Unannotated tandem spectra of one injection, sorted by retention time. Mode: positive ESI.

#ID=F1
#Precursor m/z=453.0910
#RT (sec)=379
MZ                  Relative intensity
82.0710             15
96.0835             14
149.0237            54
191.0828            13
207.0633            23
207.0709            63
247.0545            31
265.1082            40
305.0919            34
305.1053            100

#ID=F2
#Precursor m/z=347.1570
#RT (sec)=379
MZ                  Relative intensity
139.1157            9
231.1015            11
241.1255            25
245.1161            100
246.1181            13
246.1288            20
248.1183            9
261.0893            15
265.1640            11
271.1306            8

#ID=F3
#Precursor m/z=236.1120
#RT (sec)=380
MZ                  Relative intensity
108.9621            24
110.0964            25
113.9380            20
124.0450            23
145.1010            18
195.1074            17
195.1459            16
221.1180            100
221.1297            34
234.1267            16

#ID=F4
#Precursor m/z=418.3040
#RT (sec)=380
MZ                  Relative intensity
83.0846             27
112.1145            26
121.1079            31
130.0586            28
201.1664            100
255.2198            44
273.2209            49
282.2575            31
331.0897            35
373.2631            29

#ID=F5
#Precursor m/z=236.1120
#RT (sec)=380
MZ                  Relative intensity
79.0552             35
93.0678             20
107.0867            19
110.0456            20
122.0232            30
154.0608            20
221.1137            43
221.1232            100
222.1214            19
222.1308            24

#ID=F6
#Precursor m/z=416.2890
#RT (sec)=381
MZ                  Relative intensity
100.1140            15
109.1018            10
171.0105            4
199.1503            8
201.1650            100
202.1649            8
229.0499            13
271.2075            24

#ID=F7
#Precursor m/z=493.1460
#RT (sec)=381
MZ                  Relative intensity
207.0665            14
229.0701            12
265.1077            100
266.1141            9

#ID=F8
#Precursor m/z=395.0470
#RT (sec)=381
MZ                  Relative intensity
149.0268            100
171.0066            35
172.1663            13
207.0611            20
207.0685            37
210.1131            12
229.0458            23
296.1253            12
306.1815            9
355.1984            12

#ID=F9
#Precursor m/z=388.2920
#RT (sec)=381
MZ                  Relative intensity
112.1111            16
121.1011            9
142.1231            13
147.1165            15
149.0249            16
207.0663            10
229.1966            100
230.2039            9
247.2095            14
370.3089            10

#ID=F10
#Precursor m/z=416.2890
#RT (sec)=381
MZ                  Relative intensity
100.1132            22
109.1014            5
134.0966            5
145.1002            4
171.0030            9
199.1484            10
201.1651            100
202.1683            10
229.0478            26
271.2080            19

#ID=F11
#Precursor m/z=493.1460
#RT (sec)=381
MZ                  Relative intensity
207.0681            16
229.0708            10
265.1074            100
266.1108            9

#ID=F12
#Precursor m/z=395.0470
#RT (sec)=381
MZ                  Relative intensity
133.1093            7
149.0235            100
149.0294            40
150.0272            10
171.0022            18
207.0667            49
229.0434            14
229.0537            31
313.2147            6
378.1363            5

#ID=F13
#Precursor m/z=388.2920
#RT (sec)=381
MZ                  Relative intensity
112.1107            41
121.0992            16
142.1227            21
147.1176            28
149.0239            38
207.0648            28
229.1941            100
229.2048            33
230.1996            22
370.3110            36

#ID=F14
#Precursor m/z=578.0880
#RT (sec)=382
MZ                  Relative intensity
149.0259            56
207.0663            100
297.0401            5
352.9999            10
355.0823            26
411.0357            45
411.0509            25
412.0323            5
412.0484            6

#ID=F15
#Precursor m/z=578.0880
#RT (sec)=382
MZ                  Relative intensity
149.0232            50
149.0306            15
207.0663            100
208.0660            6
208.0770            8
352.9975            17
355.0800            14
355.0969            5
411.0383            63
412.0407            10

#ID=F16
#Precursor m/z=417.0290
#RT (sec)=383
MZ                  Relative intensity
149.0240            20
171.0056            64
207.0642            25
210.9959            21
219.1319            15
229.0473            100
251.0198            9
282.7405            14
339.1681            12
359.0171            10

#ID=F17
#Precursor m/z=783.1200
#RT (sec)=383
MZ                  Relative intensity
207.0784            15
411.0334            9
417.0714            9
516.0989            9
597.0735            9
662.7180            14
748.5222            10
766.8549            14
775.9053            9
783.1313            100

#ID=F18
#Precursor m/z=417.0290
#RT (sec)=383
MZ                  Relative intensity
149.0237            13
171.0026            13
171.0153            21
207.0654            12
229.0488            100
251.0292            9
263.2148            14
311.1320            9
321.2348            7
373.0834            7

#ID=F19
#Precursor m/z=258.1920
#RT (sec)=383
MZ                  Relative intensity
160.1083            57
175.0530            47
175.1432            90
187.1357            62
214.1645            93
215.1621            49
216.1035            70
228.1793            100
230.1869            51
243.1960            55

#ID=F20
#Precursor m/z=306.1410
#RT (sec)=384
MZ                  Relative intensity
92.0512             5
120.0447            6
133.0283            17
148.0397            100
149.0438            6
166.0504            7
230.1192            48
231.1224            5

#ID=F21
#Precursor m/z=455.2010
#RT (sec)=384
MZ                  Relative intensity
122.1003            10
125.1005            10
171.1036            12
208.0790            11
211.0948            100
215.0617            10
245.1438            19
267.1100            23
267.1243            92
301.1833            9

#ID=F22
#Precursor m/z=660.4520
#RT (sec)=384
MZ                  Relative intensity
251.1550            65
353.3411            88
383.1947            49
483.8500            91
500.3914            62
533.5667            79
602.7632            62
628.1117            68
639.3477            53
646.4640            100

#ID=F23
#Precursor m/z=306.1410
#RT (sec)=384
MZ                  Relative intensity
92.0503             5
120.0452            5
133.0289            16
148.0399            100
149.0461            4
166.0523            6
230.1189            44
231.1216            8

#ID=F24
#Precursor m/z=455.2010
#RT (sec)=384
MZ                  Relative intensity
113.1350            4
115.0822            4
171.0998            7
171.1098            5
211.0934            72
212.0914            4
215.0535            5
249.1110            5
267.1217            100
369.2096            6

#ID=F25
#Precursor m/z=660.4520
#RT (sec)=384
MZ                  Relative intensity
102.9512            54
270.2337            73
328.1505            67
387.1151            47
496.9131            78
574.2722            51
579.7145            67
610.3304            60
616.3243            50
623.8143            100

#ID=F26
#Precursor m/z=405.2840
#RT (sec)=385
MZ                  Relative intensity
100.0766            20
206.1234            59
224.0748            24
270.1915            26
288.1969            60
306.2068            100
306.2187            52
307.2136            33
323.2379            22
387.3040            28

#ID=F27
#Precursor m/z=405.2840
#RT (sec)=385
MZ                  Relative intensity
161.1093            18
188.1131            32
192.1020            25
206.1212            36
288.1940            67
289.2048            22
305.9048            18
306.1928            17
306.2110            100
405.2800            20

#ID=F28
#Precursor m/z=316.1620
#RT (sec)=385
MZ                  Relative intensity
107.0908            33
147.0769            100
183.1138            70
188.0394            51
200.1051            49
213.1257            80
215.1295            42
239.1396            48
298.2558            94
299.2304            35

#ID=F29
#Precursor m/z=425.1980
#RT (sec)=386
MZ                  Relative intensity
114.0903            100
155.1332            72
184.1842            62
212.1792            69
290.2234            60
327.0702            94
349.1493            63
379.2442            72
385.1765            76
389.2234            65

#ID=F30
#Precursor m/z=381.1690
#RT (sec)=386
MZ                  Relative intensity
109.0365            100
125.0275            38
210.1311            41
239.1783            88
282.1632            41
284.2200            47
289.1096            36
291.1346            60
303.2590            47
321.2509            36

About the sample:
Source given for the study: cover crops
Study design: Root exudates of about 19 cover crop species were profiled by untapped LC-MS/MS in data-dependent acquisition mode. Each species has about three replicates, alongside pooled QC and blank samples. The design supports comparing exudate profiles between species.
Preparation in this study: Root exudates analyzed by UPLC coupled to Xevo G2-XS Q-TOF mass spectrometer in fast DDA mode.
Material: root exudate
Study: CoverCrop RootExudates LCMS/MS DDA
Keywords: cover crops
Repository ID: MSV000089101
